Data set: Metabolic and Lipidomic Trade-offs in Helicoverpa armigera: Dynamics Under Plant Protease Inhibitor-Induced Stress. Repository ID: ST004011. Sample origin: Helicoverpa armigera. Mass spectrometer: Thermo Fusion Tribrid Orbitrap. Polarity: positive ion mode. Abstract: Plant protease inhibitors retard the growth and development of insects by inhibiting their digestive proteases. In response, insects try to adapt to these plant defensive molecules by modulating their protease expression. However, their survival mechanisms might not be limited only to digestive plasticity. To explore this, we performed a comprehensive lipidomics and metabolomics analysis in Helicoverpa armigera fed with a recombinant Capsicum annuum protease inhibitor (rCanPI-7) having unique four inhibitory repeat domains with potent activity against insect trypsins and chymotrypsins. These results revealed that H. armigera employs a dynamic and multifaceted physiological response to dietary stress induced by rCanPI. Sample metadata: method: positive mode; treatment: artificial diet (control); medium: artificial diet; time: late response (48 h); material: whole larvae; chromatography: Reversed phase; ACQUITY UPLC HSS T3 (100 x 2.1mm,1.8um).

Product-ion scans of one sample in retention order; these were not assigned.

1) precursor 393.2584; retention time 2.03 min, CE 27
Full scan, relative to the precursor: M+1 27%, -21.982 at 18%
290.2444: 58; 335.3015: 79; 376.2564: 543; 393.2583: 10000

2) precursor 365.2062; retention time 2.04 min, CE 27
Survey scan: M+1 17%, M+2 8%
81.0697: 9769; 134.9965: 8866; 171.2032: 9108; 204.9982: 10000; 227.0367: 9086

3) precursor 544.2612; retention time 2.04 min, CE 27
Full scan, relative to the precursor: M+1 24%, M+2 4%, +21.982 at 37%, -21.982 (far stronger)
86.0960: 337; 104.1064: 693; 110.0206: 216; 120.9654: 913; 184.0720: 10000; 207.9967: 5181; 337.2713: 2170; 439.2191: 870; 457.2296: 2325; 485.2032: 338; 544.2611: 613

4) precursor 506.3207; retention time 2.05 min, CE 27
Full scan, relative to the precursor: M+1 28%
86.0960: 301; 104.1064: 2512; 184.0721: 10000; 488.3102: 576; 506.3205: 798

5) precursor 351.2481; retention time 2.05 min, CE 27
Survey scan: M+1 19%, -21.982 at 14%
153.0875: 50; 351.2480: 10000

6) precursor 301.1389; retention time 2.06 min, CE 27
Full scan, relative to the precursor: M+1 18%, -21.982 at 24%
86.0595: 233; 100.0751: 502; 283.2804: 10000; 301.1388: 1464

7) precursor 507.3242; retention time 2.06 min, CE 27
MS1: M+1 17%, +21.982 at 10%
86.0959: 292; 104.1064: 2473; 105.1097: 727; 184.0720: 10000; 185.0755: 2505; 371.1605: 415; 489.3135: 769; 507.3240: 1504

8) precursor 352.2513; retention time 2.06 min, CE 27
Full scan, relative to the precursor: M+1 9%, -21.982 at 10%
173.4973: 211; 352.2514: 10000

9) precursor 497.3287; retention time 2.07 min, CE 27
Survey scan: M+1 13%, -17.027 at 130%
86.0958: 478; 148.8320: 226; 148.8441: 284; 148.8552: 248; 184.0720: 10000; 185.0756: 5562; 186.0764: 7754; 187.0798: 1882; 312.2592: 689; 361.1732: 508; 361.2316: 239; 479.3207: 548

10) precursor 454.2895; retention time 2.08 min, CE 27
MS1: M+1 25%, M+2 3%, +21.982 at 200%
282.2771: 10000; 313.2621: 381

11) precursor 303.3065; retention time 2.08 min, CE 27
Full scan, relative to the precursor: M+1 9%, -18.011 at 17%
88.0752: 179; 102.0907: 70; 106.0857: 273; 285.2965: 536; 303.3065: 10000

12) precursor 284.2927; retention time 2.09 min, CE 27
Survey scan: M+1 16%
88.0752: 308; 240.2669: 54; 284.2928: 10000

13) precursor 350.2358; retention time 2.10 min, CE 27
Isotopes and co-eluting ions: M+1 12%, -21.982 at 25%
85.1005: 525; 93.9053: 206; 94.9267: 206; 102.1196: 232; 148.8331: 371; 148.8433: 443; 148.8557: 317; 148.8652: 291; 207.1006: 270; 235.0174: 206; 248.1936: 279; 334.1481: 218; 350.2359: 10000

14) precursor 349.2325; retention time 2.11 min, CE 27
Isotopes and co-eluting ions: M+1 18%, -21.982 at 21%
209.1134: 289; 235.1292: 89; 249.1441: 65; 332.2922: 181; 349.2324: 10000

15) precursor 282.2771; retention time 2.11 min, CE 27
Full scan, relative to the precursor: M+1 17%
83.0849: 72; 86.0594: 52; 95.0846: 54; 100.0750: 201; 260.7705: 59; 282.2771: 10000

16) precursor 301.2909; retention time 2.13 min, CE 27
86.0594: 235; 100.0753: 581; 101.0783: 300; 283.2805: 10000; 301.2911: 2175

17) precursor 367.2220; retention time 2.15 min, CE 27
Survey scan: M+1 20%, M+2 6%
95.0847: 7262; 184.0719: 8540; 188.7816: 6825; 220.2759: 6995; 331.8359: 7360; 367.2221: 10000

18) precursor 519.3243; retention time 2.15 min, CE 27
86.0960: 284; 104.1064: 1763; 105.1098: 454; 184.0721: 10000; 185.0756: 2314; 501.3137: 501; 519.3242: 725

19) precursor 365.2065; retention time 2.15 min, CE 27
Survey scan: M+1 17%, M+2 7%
90.9585: 6824; 121.9288: 8203; 203.0508: 8720; 203.2034: 8654; 274.3201: 7102; 287.7409: 7599; 347.2565: 10000

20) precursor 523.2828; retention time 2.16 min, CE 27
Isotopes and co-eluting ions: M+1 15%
81.0694: 236; 88.0389: 665; 95.0849: 356; 106.0493: 469; 109.1005: 210; 155.0093: 296; 173.0199: 207; 184.0721: 6338; 185.0757: 2869; 186.0764: 3420; 187.0801: 635; 246.2279: 201; 264.2386: 386; 337.2715: 1720; 338.2748: 10000; 351.2696: 306

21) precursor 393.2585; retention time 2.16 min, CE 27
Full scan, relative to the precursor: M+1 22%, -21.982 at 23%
102.1402: 88; 109.8509: 67; 169.0569: 82; 247.1944: 72; 287.6997: 97; 326.2950: 77; 349.0841: 80; 376.2574: 1180; 393.2583: 10000

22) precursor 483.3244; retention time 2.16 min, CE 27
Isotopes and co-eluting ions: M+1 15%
184.0721: 10000; 185.0757: 2632; 465.3141: 227; 483.3244: 217

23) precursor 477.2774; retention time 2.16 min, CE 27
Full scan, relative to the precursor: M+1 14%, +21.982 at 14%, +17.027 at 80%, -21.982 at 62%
81.0693: 408; 95.0847: 526; 96.0882: 226; 109.1004: 268; 119.0846: 221; 121.1003: 325; 148.8249: 303; 148.8352: 245; 148.8457: 397; 148.8572: 264; 149.1312: 247; 195.0015: 2200; 275.1981: 537; 305.2641: 267; 329.2086: 305; 335.2549: 1030; 336.2590: 10000; 341.2039: 1726

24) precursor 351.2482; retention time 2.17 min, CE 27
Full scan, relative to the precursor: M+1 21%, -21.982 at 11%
239.1239: 64; 334.3080: 528; 351.2481: 10000

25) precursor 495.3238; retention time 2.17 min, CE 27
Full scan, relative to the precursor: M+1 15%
86.0960: 253; 104.1065: 1979; 105.1098: 482; 184.0723: 10000; 185.0756: 2551; 477.3141: 662; 495.3246: 936

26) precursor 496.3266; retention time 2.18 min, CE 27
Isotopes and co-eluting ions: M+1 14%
86.0960: 356; 104.1065: 2637; 105.1098: 856; 184.0722: 10000; 185.0757: 4148; 186.0764: 3071; 311.2556: 366; 478.3166: 853; 496.3268: 1256

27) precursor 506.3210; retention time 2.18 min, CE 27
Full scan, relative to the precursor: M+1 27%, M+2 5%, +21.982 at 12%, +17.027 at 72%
86.0960: 316; 104.1064: 1858; 184.0721: 10000; 488.3107: 450; 506.3204: 676

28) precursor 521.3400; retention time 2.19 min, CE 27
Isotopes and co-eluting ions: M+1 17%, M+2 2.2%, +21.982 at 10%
184.0728: 10000; 185.0750: 2419

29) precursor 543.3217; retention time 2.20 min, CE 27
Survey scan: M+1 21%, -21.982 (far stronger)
86.0960: 1488; 87.0994: 360; 146.9809: 10000; 147.9842: 814; 337.2715: 1041; 338.2749: 3774; 359.2533: 272; 360.2567: 1057; 483.2452: 1282; 484.2486: 8828; 543.3217: 2754

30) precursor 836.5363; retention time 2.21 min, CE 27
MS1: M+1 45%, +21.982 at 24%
86.0960: 911; 104.1061: 202; 146.9808: 4546; 184.0721: 908; 337.2715: 1686; 359.2533: 711; 483.2449: 10000; 484.2489: 352; 542.3181: 8213; 543.3209: 289

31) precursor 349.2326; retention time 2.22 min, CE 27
105.0761: 1235; 107.9290: 1434; 136.8559: 1166; 190.1607: 1409; 349.2324: 10000

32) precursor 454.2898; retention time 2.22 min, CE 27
282.2771: 10000; 313.2623: 270

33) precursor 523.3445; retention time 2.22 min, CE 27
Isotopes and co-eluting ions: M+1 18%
86.0960: 332; 184.0723: 10000; 185.0757: 5327; 186.0765: 6533; 187.0799: 1272; 338.2750: 461; 505.3350: 353; 523.3454: 295

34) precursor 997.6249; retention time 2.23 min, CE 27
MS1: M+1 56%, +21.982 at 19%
184.0722: 10000; 502.3261: 356; 520.3365: 1449

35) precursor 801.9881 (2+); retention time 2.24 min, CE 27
86.0960: 771; 146.9808: 3284; 173.5026: 569; 337.2714: 945; 359.2535: 483; 483.2449: 8076; 484.2481: 876; 542.3182: 10000; 543.3213: 1111

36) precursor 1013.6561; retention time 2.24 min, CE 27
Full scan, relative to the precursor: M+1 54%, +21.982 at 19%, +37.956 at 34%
86.0960: 279; 104.1064: 1014; 184.0721: 10000; 476.3100: 375; 494.3208: 2091; 502.3243: 241; 520.3362: 1038

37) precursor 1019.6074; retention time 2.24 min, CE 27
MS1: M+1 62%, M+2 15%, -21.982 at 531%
86.0960: 763; 146.9808: 4006; 184.0721: 944; 337.2713: 1587; 359.2532: 654; 483.2449: 10000; 542.3182: 8628

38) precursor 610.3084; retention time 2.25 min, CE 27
86.0960: 813; 94.0196: 224; 146.9808: 5415; 167.8681: 221; 245.2556: 202; 287.7098: 205; 337.2711: 2617; 359.2544: 880; 366.7432: 221; 483.2448: 10000; 483.2852: 340; 542.3182: 6646; 542.3621: 439

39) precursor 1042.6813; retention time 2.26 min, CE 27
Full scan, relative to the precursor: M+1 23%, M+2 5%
86.0960: 278; 184.0721: 10000; 185.0756: 2390; 186.0764: 1272; 483.2456: 269; 520.3361: 428; 521.3394: 770; 522.3424: 685; 523.3447: 318

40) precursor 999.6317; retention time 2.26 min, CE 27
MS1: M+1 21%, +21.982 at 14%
86.0960: 253; 184.0721: 10000; 185.0755: 1935; 186.0764: 581; 337.2712: 326; 520.3362: 534; 521.3395: 755; 522.3424: 570

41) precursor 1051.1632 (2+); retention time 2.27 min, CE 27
86.0960: 938; 104.1064: 2991; 146.9810: 876; 173.4975: 970; 184.0721: 10000; 198.0876: 1219; 337.2711: 893; 483.2451: 3379; 484.2490: 542; 502.3251: 736; 520.3364: 3789; 521.3389: 612; 531.3204: 712; 542.3182: 6699; 543.3216: 1109; 790.9870: 771; 791.4878: 502; 1051.1505: 1134

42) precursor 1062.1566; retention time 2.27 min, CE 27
86.0960: 992; 146.9809: 4119; 198.0877: 231; 337.2715: 1434; 359.2531: 660; 483.2449: 10000; 484.2484: 997; 542.3182: 9038; 543.3215: 1149

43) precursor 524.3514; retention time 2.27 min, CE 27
95.0851: 271; 121.1005: 220; 135.1160: 241; 184.0721: 2632; 185.0757: 1757; 186.0765: 2771; 187.0799: 1013; 188.0810: 284; 265.2507: 268; 339.2870: 10000

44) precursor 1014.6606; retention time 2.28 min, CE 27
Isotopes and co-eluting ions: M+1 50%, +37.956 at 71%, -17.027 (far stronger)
86.0960: 278; 104.1064: 1132; 184.0721: 10000; 185.0756: 1182; 476.3108: 266; 477.3163: 267; 494.3214: 1190; 495.3248: 1240; 520.3394: 561; 521.3417: 508

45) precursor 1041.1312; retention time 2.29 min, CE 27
86.0960: 209; 184.0723: 10000; 185.0754: 1127; 503.3297: 215; 520.3368: 963; 521.3401: 941

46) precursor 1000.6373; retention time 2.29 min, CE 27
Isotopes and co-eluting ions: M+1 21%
86.0959: 212; 184.0721: 10000; 185.0756: 2603; 186.0763: 1283; 337.2715: 426; 338.2747: 321; 520.3351: 350; 521.3393: 705; 522.3425: 671; 523.3453: 327

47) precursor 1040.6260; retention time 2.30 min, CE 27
86.0960: 233; 184.0722: 10000; 185.0755: 1058; 502.3261: 212; 520.3367: 908; 521.3399: 916

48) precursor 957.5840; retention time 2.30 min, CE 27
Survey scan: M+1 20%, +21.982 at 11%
337.2713: 10000; 338.2747: 9561; 339.2775: 4285

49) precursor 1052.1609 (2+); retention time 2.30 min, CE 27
86.0960: 1736; 104.1064: 4539; 146.9809: 1602; 173.4962: 930; 184.0721: 10000; 185.0760: 1086; 198.0878: 2050; 337.2719: 912; 338.2755: 731; 483.2447: 4128; 484.2477: 1401; 520.3365: 2515; 521.3401: 2010; 542.3181: 7119; 543.3213: 3877; 791.9895: 1003; 792.4888: 778; 1052.1560: 887

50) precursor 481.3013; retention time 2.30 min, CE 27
81.0695: 311; 95.0850: 412; 96.0884: 309; 109.1007: 268; 308.2927: 779; 309.2961: 5151; 337.2713: 750; 338.2747: 6152; 339.2776: 2888; 340.2803: 10000

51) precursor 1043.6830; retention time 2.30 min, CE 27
86.0959: 259; 184.0721: 10000; 185.0755: 1259; 186.0765: 1016; 502.3259: 260; 520.3365: 904; 521.3406: 227; 522.3427: 313; 523.3466: 204

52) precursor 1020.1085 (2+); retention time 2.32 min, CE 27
86.0960: 267; 146.9808: 1073; 173.5002: 205; 184.0721: 749; 337.2713: 352; 359.2533: 244; 483.2449: 5054; 484.2485: 512; 542.3181: 10000; 543.3215: 1218

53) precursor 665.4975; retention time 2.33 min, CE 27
184.0720: 10000; 502.3274: 297; 520.3370: 1343

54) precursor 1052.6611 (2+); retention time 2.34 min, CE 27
86.0957: 1897; 104.1064: 5073; 146.9806: 2744; 173.4961: 3945; 173.5059: 2200; 184.0721: 10000; 185.0756: 2047; 198.0875: 2039; 337.2714: 1406; 483.2441: 6182; 484.2478: 2676; 520.3377: 2639; 521.3397: 1523; 542.3181: 9639; 543.3211: 5830; 544.3253: 1318; 792.4894: 1765; 792.9952: 938

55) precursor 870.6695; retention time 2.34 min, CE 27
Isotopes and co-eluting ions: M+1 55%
184.0721: 10000; 483.2431: 434; 502.3268: 318; 520.3365: 1310; 542.3208: 236

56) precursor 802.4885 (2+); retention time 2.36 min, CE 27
86.0959: 934; 104.1062: 230; 146.9808: 3462; 173.4997: 1117; 337.2712: 1019; 359.2537: 431; 483.2448: 8525; 484.2479: 1471; 542.3181: 10000; 543.3214: 2439

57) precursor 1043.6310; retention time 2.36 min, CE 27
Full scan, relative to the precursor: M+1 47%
86.0959: 335; 184.0720: 10000; 185.0756: 889; 186.0763: 727; 483.2459: 221; 502.3272: 310; 520.3362: 950; 522.3417: 242

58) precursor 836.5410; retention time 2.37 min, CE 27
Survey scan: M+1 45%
86.0960: 933; 146.9808: 3911; 184.0720: 574; 337.2713: 1426; 359.2518: 626; 483.2450: 10000; 542.3179: 7729

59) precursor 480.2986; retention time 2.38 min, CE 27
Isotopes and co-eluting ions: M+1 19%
81.0695: 277; 95.0851: 334; 109.1006: 209; 308.2928: 3784; 337.2715: 2759; 338.2749: 2102; 339.2776: 10000

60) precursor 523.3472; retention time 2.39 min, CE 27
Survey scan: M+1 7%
86.0960: 286; 104.1064: 202; 184.0722: 10000; 185.0757: 5229; 186.0764: 6382; 187.0798: 1350; 338.2749: 277; 505.3348: 359; 523.3452: 342

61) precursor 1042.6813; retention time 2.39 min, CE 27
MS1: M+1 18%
86.0959: 411; 104.1064: 290; 146.9809: 551; 184.0721: 10000; 185.0756: 2386; 186.0764: 1243; 483.2448: 686; 484.2491: 476; 520.3357: 459; 521.3395: 793; 522.3424: 820; 523.3463: 349; 542.3183: 516; 543.3207: 411

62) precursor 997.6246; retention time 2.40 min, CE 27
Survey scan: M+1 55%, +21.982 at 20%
86.0960: 205; 184.0721: 10000; 502.3260: 411; 520.3364: 1621

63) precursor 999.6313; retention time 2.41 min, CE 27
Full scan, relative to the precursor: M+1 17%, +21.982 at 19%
86.0960: 239; 104.1064: 327; 184.0721: 10000; 185.0756: 1787; 186.0764: 626; 337.2715: 379; 503.3294: 227; 520.3365: 630; 521.3394: 902; 522.2534: 564; 522.3424: 690

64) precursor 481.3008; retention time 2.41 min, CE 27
81.0694: 309; 82.0727: 242; 95.0851: 372; 96.0884: 216; 308.2928: 1471; 309.2960: 8877; 337.2713: 740; 338.2747: 6318; 339.2777: 2791; 340.2803: 10000

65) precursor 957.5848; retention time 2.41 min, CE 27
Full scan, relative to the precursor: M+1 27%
337.2714: 10000; 338.2747: 9438; 339.2776: 4207

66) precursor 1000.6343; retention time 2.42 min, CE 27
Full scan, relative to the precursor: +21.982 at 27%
86.0958: 208; 104.1064: 409; 184.0721: 10000; 185.0756: 2479; 186.0765: 1118; 337.2711: 610; 338.2746: 424; 503.3305: 266; 520.3365: 466; 521.3404: 844; 522.2520: 673; 522.3415: 863; 523.2554: 750; 523.3444: 560

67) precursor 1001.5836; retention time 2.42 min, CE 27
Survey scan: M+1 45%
184.0721: 1772; 185.0755: 351; 186.0766: 220; 306.2770: 211; 337.2712: 10000; 339.2875: 540

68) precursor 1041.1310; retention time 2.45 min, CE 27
86.0960: 268; 104.1065: 1171; 184.0722: 10000; 185.0756: 1046; 483.2453: 261; 502.3262: 376; 503.3296: 385; 520.3367: 1776; 521.3400: 1797

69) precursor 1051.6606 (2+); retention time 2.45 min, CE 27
86.0958: 1027; 104.1064: 6689; 146.9808: 1384; 173.4990: 3086; 184.0721: 6406; 198.0876: 1028; 337.2713: 866; 405.8772: 413; 483.2448: 6621; 484.2491: 924; 502.3260: 574; 520.3350: 2812; 521.3394: 765; 534.3546: 492; 542.3184: 10000; 543.3215: 1952; 790.9855: 377; 1051.6552: 657

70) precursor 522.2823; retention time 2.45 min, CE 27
86.0960: 272; 104.1065: 1512; 105.1098: 491; 184.0724: 10000; 185.0756: 3950; 186.0765: 2808; 504.3326: 672

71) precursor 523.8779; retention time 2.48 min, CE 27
86.0960: 307; 95.0851: 217; 104.1064: 1544; 105.1097: 685; 135.1160: 215; 184.0721: 5449; 185.0756: 2859; 186.0764: 3687; 187.0798: 788; 265.2508: 251; 339.2869: 10000; 352.2821: 210; 505.3344: 562

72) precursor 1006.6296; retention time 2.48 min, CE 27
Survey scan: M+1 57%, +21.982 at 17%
86.0961: 401; 104.1064: 2059; 146.9808: 210; 184.0721: 10000; 483.2446: 757; 502.3254: 921; 520.3363: 3406; 542.3174: 567

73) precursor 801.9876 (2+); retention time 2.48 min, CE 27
86.0960: 583; 104.1064: 3872; 146.9808: 1893; 173.4984: 1210; 184.0719: 261; 337.2725: 502; 359.2531: 338; 483.2450: 9004; 484.2483: 643; 542.3181: 10000; 543.3207: 1049

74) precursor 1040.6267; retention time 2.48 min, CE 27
86.0960: 273; 104.1064: 2102; 184.0721: 10000; 185.0755: 1006; 483.2451: 242; 502.3260: 569; 503.3293: 520; 520.3364: 2299; 521.3398: 2291
